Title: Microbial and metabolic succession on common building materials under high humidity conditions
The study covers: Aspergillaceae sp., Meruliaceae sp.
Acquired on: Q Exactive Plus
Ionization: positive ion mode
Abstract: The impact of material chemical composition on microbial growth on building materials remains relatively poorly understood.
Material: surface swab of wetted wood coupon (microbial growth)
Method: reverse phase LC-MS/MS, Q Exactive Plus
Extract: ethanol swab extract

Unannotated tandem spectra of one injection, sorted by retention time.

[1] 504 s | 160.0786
mass	RA (%)
72.9371	13
74.0420	13
75.0259	71
92.0524	61
97.9687	22
113.9635	81
117.9594	10
118.0316	100
133.0646	22
136.0424	18

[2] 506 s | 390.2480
mass	RA (%)
75.0265	2
114.0906	2
133.0252	2
144.1012	8
149.0234	36
169.1291	2
236.1491	100
372.2386	20
390.2485	28

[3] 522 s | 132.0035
mass	RA (%)
72.9370	27
75.0260	15
78.9988	33
79.9965	16
88.0041	44
89.0018	30
98.9613	10
113.9637	23
115.9639	100
117.9593	46

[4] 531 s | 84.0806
mass	RA (%)
83.0602	100
84.0442	44
84.0634	10
84.0805	25

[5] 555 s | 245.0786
mass	RA (%)
68.0033	55
72.9049	61
104.8627	63
117.9126	63
130.9664	100
140.1180	62
169.0853	75
193.2469	83
203.2322	67

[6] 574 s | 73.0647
mass	RA (%)
52.2964	9
73.0647	100

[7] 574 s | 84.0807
mass	RA (%)
56.0496	29
84.0805	100

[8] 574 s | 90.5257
mass	RA (%)
56.9648	87
65.0386	28
72.0806	100

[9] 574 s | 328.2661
mass	RA (%)
58.9493	4
75.0260	58
98.9840	100
117.0724	7
137.0593	20
237.0911	7
307.9457	5

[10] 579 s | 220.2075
mass	RA (%)
57.0699	6
89.0594	18
120.8556	4
220.2059	100

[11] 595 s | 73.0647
mass	RA (%)
55.0545	9
73.0648	100

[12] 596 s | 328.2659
mass	RA (%)
75.0260	100
93.0366	6
98.9840	92
102.0072	4
117.0729	4
137.0232	15
167.9476	5
192.9757	4
286.2199	9
320.0758	5

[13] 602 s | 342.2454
mass	RA (%)
75.0260	100
80.1056	7
105.0332	17
117.0725	7
163.0748	16
221.2669	7
301.1404	56

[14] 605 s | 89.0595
mass	RA (%)
61.0283	14
70.0650	97
72.0443	100
72.0806	34
89.0598	21

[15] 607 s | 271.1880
mass	RA (%)
62.0892	1
75.0259	3
105.0020	2
129.0960	2
136.9557	2
230.2121	4
271.1874	100

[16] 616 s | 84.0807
mass	RA (%)
56.0496	61
84.0805	100

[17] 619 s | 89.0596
mass	RA (%)
61.0285	25
70.0650	85
72.0442	100
72.0807	64

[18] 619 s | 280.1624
mass	RA (%)
57.0701	10
149.0232	100
150.0267	14
171.1382	3
173.1439	2
239.0886	3

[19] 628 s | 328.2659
mass	RA (%)
75.0259	100
76.0254	2
89.0414	3
93.0365	8
98.9839	79
116.0520	3
117.0727	10
286.2190	15
304.2288	6

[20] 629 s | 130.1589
mass	RA (%)
68.9934	4
72.9370	6
77.9986	13
87.0039	9
89.0596	5
111.9681	4
112.9666	13
113.9635	100
127.9791	8
130.1588	4

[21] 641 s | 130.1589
mass	RA (%)
68.9935	4
72.9371	5
77.9987	12
87.0039	9
89.0597	5
111.9683	5
112.9667	14
113.9636	100
127.9793	8
130.1589	5

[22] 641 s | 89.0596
mass	RA (%)
70.0650	93
72.0442	100
72.0806	63

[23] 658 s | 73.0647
mass	RA (%)
71.6461	20
72.0807	31
73.0646	100

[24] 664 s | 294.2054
mass	RA (%)
111.0073	4
115.0390	25
129.0178	24
157.0493	100
161.0964	4
171.1375	21
175.1116	5
175.7859	4
203.1069	8
221.1175	28

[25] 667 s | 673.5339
mass	RA (%)
75.0260	100
93.0364	4
117.0730	30
286.2191	21
304.2305	10
328.2661	11
571.4973	2

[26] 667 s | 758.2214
mass	RA (%)
73.0468	59
149.0446	77
221.0840	55
222.0836	7
225.0435	10
281.0501	100
299.0612	36
341.0166	38
359.0286	12
395.3817	7

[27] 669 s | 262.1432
mass	RA (%)
57.0698	3
62.9686	2
75.0259	36
113.9637	2
161.0958	13
181.0287	3
221.1174	5
262.1435	100

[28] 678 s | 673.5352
mass	RA (%)
75.0260	100
93.0363	4
117.0727	29
286.2187	21
287.2241	3
304.2303	10
328.2660	10

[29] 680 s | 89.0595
mass	RA (%)
61.0283	34
70.0651	84
72.0441	100
72.0806	34

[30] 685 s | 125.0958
mass	RA (%)
50.0327	34
86.0947	36
89.9581	47
94.0712	42
110.8878	44
111.0205	100
115.1011	52
117.0455	46
125.0977	55

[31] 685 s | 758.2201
mass	RA (%)
73.0467	57
149.0446	71
221.0838	43
225.0428	19
281.0508	100
285.0111	9
299.0613	49
341.0155	36
344.9773	17
359.0267	21

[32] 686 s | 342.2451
mass	RA (%)
75.0259	100
105.0326	16
109.1011	7
111.0228	7
187.0109	8
294.9142	9
301.1387	76
329.6773	11

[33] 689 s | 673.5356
mass	RA (%)
75.0260	100
89.0417	3
93.0365	7
117.0728	36
286.2191	24
287.2213	2
304.2286	9
328.2650	9

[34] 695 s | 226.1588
mass	RA (%)
98.9611	3
99.9689	19
114.9560	3
115.9636	2
117.9794	7
139.9872	3
143.9588	14
164.8839	2
186.2211	20
226.1584	100

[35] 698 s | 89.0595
mass	RA (%)
70.0650	89
72.0442	100
72.0807	34

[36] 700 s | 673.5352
mass	RA (%)
75.0260	100
89.0417	3
93.0365	6
117.0728	27
286.2191	18
304.2290	9
328.2660	7
360.2376	2

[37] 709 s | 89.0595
mass	RA (%)
70.0648	54
72.0442	100
72.0808	72

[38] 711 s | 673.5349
mass	RA (%)
75.0260	100
76.0254	3
89.0417	3
93.0365	6
117.0728	33
286.2189	22
287.2223	2
304.2294	9
328.2652	9
360.2375	2

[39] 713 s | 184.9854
mass	RA (%)
69.0446	25
75.0259	31
99.9692	3
103.9554	6
143.0633	75
167.0996	100
168.1015	3
169.0791	7

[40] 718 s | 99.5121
mass	RA (%)
55.0544	34
58.9261	8
83.0855	100

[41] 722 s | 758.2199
mass	RA (%)
73.0467	52
149.0446	80
221.0838	58
225.0420	26
281.0504	100
299.0609	50
341.0160	32
344.9742	15
355.0687	15
359.0260	25

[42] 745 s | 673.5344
mass	RA (%)
75.0260	100
93.0364	8
117.0728	30
286.2191	23
304.2300	10
328.2659	10

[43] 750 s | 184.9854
mass	RA (%)
69.0447	27
75.0260	31
93.0363	3
99.9691	2
143.0634	72
167.0996	100
169.0791	6

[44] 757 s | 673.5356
mass	RA (%)
75.0260	100
93.0363	7
117.0729	32
286.2189	19
304.2293	11
328.2639	9

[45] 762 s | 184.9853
mass	RA (%)
69.0447	27
75.0260	30
99.9692	3
103.9553	2
117.9797	3
143.0634	71
167.0996	100
168.1024	5
169.0791	10

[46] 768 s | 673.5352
mass	RA (%)
75.0260	100
93.0364	8
117.0728	29
286.2189	19
304.2294	10
328.2657	8

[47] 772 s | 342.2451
mass	RA (%)
75.0260	100
79.0540	5
85.1010	5
93.0366	10
117.0731	7
301.1418	51
312.8076	6

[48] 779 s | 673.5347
mass	RA (%)
75.0260	100
76.0254	3
93.0365	6
117.0728	31
286.2196	25
304.2292	8
328.2657	8

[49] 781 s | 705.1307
mass	RA (%)
75.0259	100
76.0255	3
89.0415	3
117.0727	35
222.9540	3
226.1806	6
286.2210	11
328.2678	6
379.8455	3
522.7673	4

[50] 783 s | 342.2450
mass	RA (%)
75.0260	100
93.0360	5
95.0853	4
117.0728	14
173.9561	3
226.1797	7
234.2119	4
300.2001	4
301.1407	44
302.1427	4

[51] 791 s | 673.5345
mass	RA (%)
75.0260	100
76.0254	2
93.0365	5
117.0728	28
286.2195	22
304.2311	8
328.2661	9

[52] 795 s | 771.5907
mass	RA (%)
149.0444	41
167.0560	5
283.7868	6
286.2198	6
301.1323	4
328.2664	9
360.2375	100
361.2396	17
409.7336	4
554.2351	5

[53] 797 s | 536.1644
mass	RA (%)
73.0466	19
149.0446	62
210.9741	5
221.0850	11
223.0647	7
281.0506	100
282.0507	9
299.0608	48
326.9649	7
344.9762	18

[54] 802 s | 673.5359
mass	RA (%)
75.0260	100
93.0365	7
117.0728	32
286.2198	16
304.2285	10
328.2666	7

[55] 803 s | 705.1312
mass	RA (%)
75.0260	100
76.0293	4
117.0726	29
226.1822	5
230.2107	4
257.8170	3
286.2205	7
304.2330	5
328.2656	11
430.2647	3

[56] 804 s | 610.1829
mass	RA (%)
73.0467	100
149.0446	35
221.0840	81
239.0947	23
268.9784	25
281.0497	42
285.0082	60
286.0116	8
344.9755	8
355.0688	61

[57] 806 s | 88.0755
mass	RA (%)
70.0650	13
88.0755	100

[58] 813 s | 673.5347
mass	RA (%)
75.0260	100
93.0364	8
117.0728	32
286.2189	22
304.2302	8
328.2650	9

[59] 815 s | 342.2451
mass	RA (%)
75.0259	72
117.0730	15
147.1821	4
150.8975	4
203.1578	4
245.0775	5
301.1402	100

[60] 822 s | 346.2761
mass	RA (%)
75.0259	100
76.0254	4
93.0365	9
117.0727	14
230.2113	4
242.2299	5
286.2188	53
287.2210	7
304.2298	23
305.2329	4

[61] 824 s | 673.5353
mass	RA (%)
75.0260	100
76.0255	2
89.0415	2
93.0365	3
117.0728	32
286.2191	23
304.2310	8
328.2652	9

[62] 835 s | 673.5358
mass	RA (%)
75.0260	100
76.0255	3
89.0415	3
93.0363	7
117.0729	28
286.2191	19
304.2297	8
328.2662	11

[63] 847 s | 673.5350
mass	RA (%)
75.0260	100
93.0365	5
117.0728	28
286.2199	19
304.2301	12
328.2644	9

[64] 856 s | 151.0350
mass	RA (%)
69.9936	8
78.9988	64
83.9966	14
88.0041	57
98.9611	8
111.0200	9
113.9634	8
115.9639	100
133.9744	22
138.9799	24

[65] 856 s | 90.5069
mass	RA (%)
53.9307	11
56.9651	100
65.0387	16
72.0806	25

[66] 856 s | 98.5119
mass	RA (%)
56.9648	100
61.0074	16
64.0328	15
71.9401	20
88.0040	32

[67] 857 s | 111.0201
mass	RA (%)
78.9987	58
79.9963	25
83.9967	22
88.0042	100
89.0018	23
98.9613	25

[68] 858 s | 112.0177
mass	RA (%)
56.9648	18
70.0125	14
71.9401	13
78.9990	100
79.9967	77
83.9966	14
88.0042	84
89.0018	92
97.9533	12
100.9568	16

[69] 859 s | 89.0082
mass	RA (%)
61.0285	27
70.0652	100
72.0443	40
72.0806	19

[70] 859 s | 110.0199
mass	RA (%)
56.9648	12
70.0124	13
71.9400	63
72.9370	80
77.9986	80
78.9987	81
82.9963	17
87.0037	47
88.0040	100
98.9610	23

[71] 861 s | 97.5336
mass	RA (%)
56.0497	43
56.9650	100
71.9401	7
72.9370	30
74.0146	5
77.9988	5

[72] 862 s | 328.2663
mass	RA (%)
75.0260	100
93.0365	11
98.9839	26
117.0729	10
208.8820	9
218.8672	10
246.8621	19
263.8755	9
264.8726	10
286.2189	10

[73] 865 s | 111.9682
mass	RA (%)
56.9648	43
70.0125	17
78.9988	76
79.9965	76
87.9705	8
88.0040	92
89.0016	100
90.9202	9
98.9609	15
100.9567	13

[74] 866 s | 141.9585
mass	RA (%)
56.9650	9
61.0074	81
70.0125	100
77.0203	5
79.0177	36
86.0255	3
88.0231	2

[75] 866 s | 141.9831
mass	RA (%)
56.9650	9
61.0074	82
70.0126	100
77.0203	4
79.0178	39
86.0255	4
88.0231	2
100.9568	3
113.9637	2

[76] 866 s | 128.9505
mass	RA (%)
70.9417	6
76.0013	6
77.0009	14
85.0066	10
86.0061	8
89.0594	8
109.9692	8
111.9681	100
112.9665	81
125.9836	8

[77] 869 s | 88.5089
mass	RA (%)
61.0284	20
70.0651	100
72.0443	33

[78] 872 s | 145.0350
mass	RA (%)
62.9291	16
63.0038	5
72.0089	6
84.9595	12
100.0753	6
103.9553	100
104.0084	33
121.9659	31
122.0190	29
131.9614	6

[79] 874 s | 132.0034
mass	RA (%)
72.9370	24
78.9988	41
79.9965	20
88.0041	51
89.0018	23
98.9611	8
113.9635	68
114.9655	17
115.9639	100
117.9593	50

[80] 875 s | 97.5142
mass	RA (%)
51.0202	7
56.0497	16
56.9649	79
71.9165	7
72.9370	100
77.9987	38
87.0038	19
90.9476	32

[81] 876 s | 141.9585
mass	RA (%)
56.9650	10
61.0074	83
70.0126	100
77.0204	5
79.0178	36
86.0256	3
88.0230	3
102.0130	3
113.9635	3

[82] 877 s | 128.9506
mass	RA (%)
70.9417	7
77.0010	12
83.0854	5
85.0066	4
86.0062	10
89.0595	6
109.9693	4
111.9682	100
112.9665	34
125.9838	9

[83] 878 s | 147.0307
mass	RA (%)
64.9273	17
78.9970	6
100.0754	10
105.9536	100
106.0041	13
113.9637	6
123.9642	39
124.0147	54
130.0077	7
133.9594	6

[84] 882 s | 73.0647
mass	RA (%)
50.7760	10
73.0648	100

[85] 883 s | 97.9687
mass	RA (%)
56.9649	61
72.9370	100
77.9987	32
90.9474	22
94.0161	12
95.9631	16

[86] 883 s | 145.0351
mass	RA (%)
62.9292	14
63.0038	6
72.0090	9
84.9596	8
100.0756	7
103.9554	100
104.0085	43
121.9660	33
122.0191	40
131.9617	6

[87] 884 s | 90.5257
mass	RA (%)
55.2404	7
56.9650	100
57.6463	7
61.0074	16
72.0807	19
79.8425	7

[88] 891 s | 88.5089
mass	RA (%)
56.9650	7
61.0284	28
70.0651	100
72.0443	51

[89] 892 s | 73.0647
mass	RA (%)
67.8108	18
73.0646	100

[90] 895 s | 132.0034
mass	RA (%)
72.9370	64
75.0261	12
78.9988	37
79.9965	17
88.0041	51
89.0018	23
113.9635	100
114.9659	20
115.9639	98
117.9593	46

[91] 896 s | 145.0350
mass	RA (%)
60.9866	4
62.9291	14
84.9596	23
100.0756	7
103.9554	100
104.0085	71
121.9660	32
122.0190	62
131.9616	6
136.0345	7
